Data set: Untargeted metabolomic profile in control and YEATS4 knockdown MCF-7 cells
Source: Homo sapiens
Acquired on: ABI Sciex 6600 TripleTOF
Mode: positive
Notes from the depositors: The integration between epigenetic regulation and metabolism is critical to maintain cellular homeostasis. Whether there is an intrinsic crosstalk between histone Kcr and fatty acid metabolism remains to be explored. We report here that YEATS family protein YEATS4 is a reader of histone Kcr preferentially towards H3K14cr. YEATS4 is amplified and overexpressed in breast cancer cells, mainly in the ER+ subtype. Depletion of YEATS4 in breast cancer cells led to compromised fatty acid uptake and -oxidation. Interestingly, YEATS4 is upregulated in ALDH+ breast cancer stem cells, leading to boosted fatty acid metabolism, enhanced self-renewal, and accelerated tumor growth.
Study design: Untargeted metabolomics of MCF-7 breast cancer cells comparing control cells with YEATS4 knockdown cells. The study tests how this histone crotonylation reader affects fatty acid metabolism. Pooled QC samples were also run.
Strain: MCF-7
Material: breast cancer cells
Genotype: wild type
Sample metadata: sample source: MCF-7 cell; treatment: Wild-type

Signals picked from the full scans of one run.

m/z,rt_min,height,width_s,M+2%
318.796,5.05,1.9e3,9,-
1070.608,5.05,1.9e3,6,-
613.701,5.05,1.9e3,6,-
1006.622,5.05,1.9e3,4,-
388.875,5.05,1.9e3,5,-
1068.630,5.05,1.9e3,5,-
804.707,5.05,1.9e3,4,-
904.671,5.05,1.9e3,4,-
691.712,5.05,1.8e3,4,-
156.047,5.05,1.8e3,8,-
1008.601,5.05,1.8e3,4,-
533.702,5.05,1.8e3,7,-
722.756,5.05,1.7e3,4,-
811.647,5.05,1.7e3,5,-
791.677,5.05,1.7e3,4,-
664.673,5.05,1.7e3,5,-
740.700,5.05,1.6e3,4,-
742.690,5.05,1.6e3,4,-
1062.676,5.05,1.6e3,3,-
711.679,5.05,1.6e3,5,-
660.711,5.05,1.6e3,6,-
694.680,5.05,1.6e3,6,-
792.670,5.05,1.5e3,4,-
644.705,5.05,1.5e3,6,-
914.579,5.05,1.5e3,9,-
1004.632,5.05,1.5e3,4,-
680.681,5.05,1.5e3,7,-
609.738,5.05,1.5e3,3,-
1102.617,5.05,1.5e3,3,-
760.679,5.05,1.5e3,4,-
562.726,5.05,1.5e3,4,-
840.654,5.05,1.5e3,6,-
1108.563,5.05,1.5e3,4,-
843.637,5.05,1.5e3,6,-
842.647,5.05,1.5e3,6,-
891.638,5.05,1.4e3,4,-
1072.593,5.05,1.4e3,8,-
593.735,5.05,1.4e3,4,-
1168.582,5.05,1.4e3,6,-
427.888,5.05,1.4e3,4,-
643.714,5.05,1.4e3,4,-
761.663,5.05,1.3e3,4,-
907.642,5.05,1.3e3,3,-
356.869,5.05,1.3e3,5,-
574.749,5.07,7.3e3,5,-
294.940,5.07,6.0e3,11,-
674.707,5.07,5.2e3,7,-
96.930,5.07,5.0e3,9,-
710.691,5.07,4.7e3,5,-
706.723,5.07,4.3e3,5,-
693.299,5.07,3.7e3,2,-
478.761,5.07,3.2e3,9,-
968.654,5.07,2.6e3,6,-
912.594,5.07,2.4e3,8,-
278.962,5.07,2.2e3,10,-
552.695,5.07,2.2e3,5,-
746.656,5.07,2.2e3,8,-
868.691,5.07,2.0e3,5,-
972.616,5.07,1.8e3,7,-
1010.580,5.07,1.8e3,6,-
661.698,5.07,1.8e3,4,-
1106.583,5.07,1.7e3,5,-
594.721,5.07,1.7e3,4,-
634.770,5.07,1.7e3,6,-
942.620,5.07,1.6e3,4,-
564.705,5.07,1.5e3,8,-
532.838,5.07,1.5e3,7,-
848.609,5.07,1.5e3,6,-
713.659,5.07,1.4e3,6,-
316.798,5.08,1.2e4,9,-
614.687,5.08,4.0e3,8,-
378.801,5.08,3.9e3,9,-
550.701,5.08,2.8e3,8,-
655.346,5.08,2.0e3,3,-
317.127,5.08,1.8e3,16,-
534.701,5.08,1.5e3,8,-
615.682,5.08,1.5e3,9,-
1012.562,5.08,1.4e3,8,-
576.725,5.09,1.1e4,9,53
414.760,5.09,1.1e4,9,-
276.842,5.09,9.8e3,9,-
514.723,5.09,7.1e3,5,-
676.689,5.09,5.9e3,9,63
476.763,5.09,5.7e3,9,-
370.769,5.09,5.3e3,9,-
416.758,5.09,4.3e3,9,-
84.913,5.09,4.2e3,7,-
452.718,5.09,4.0e3,9,-
516.719,5.09,3.7e3,9,-
278.840,5.09,3.3e3,9,-
778.644,5.09,2.8e3,9,46
616.680,5.09,2.4e3,9,-
876.614,5.09,2.3e3,3,-
645.688,5.09,2.2e3,8,-
454.715,5.09,2.1e3,9,-
878.613,5.09,2.1e3,9,-
745.655,5.09,2.0e3,9,-
646.684,5.09,2.0e3,9,-
638.728,5.09,1.9e3,7,-
795.633,5.09,1.8e3,8,-
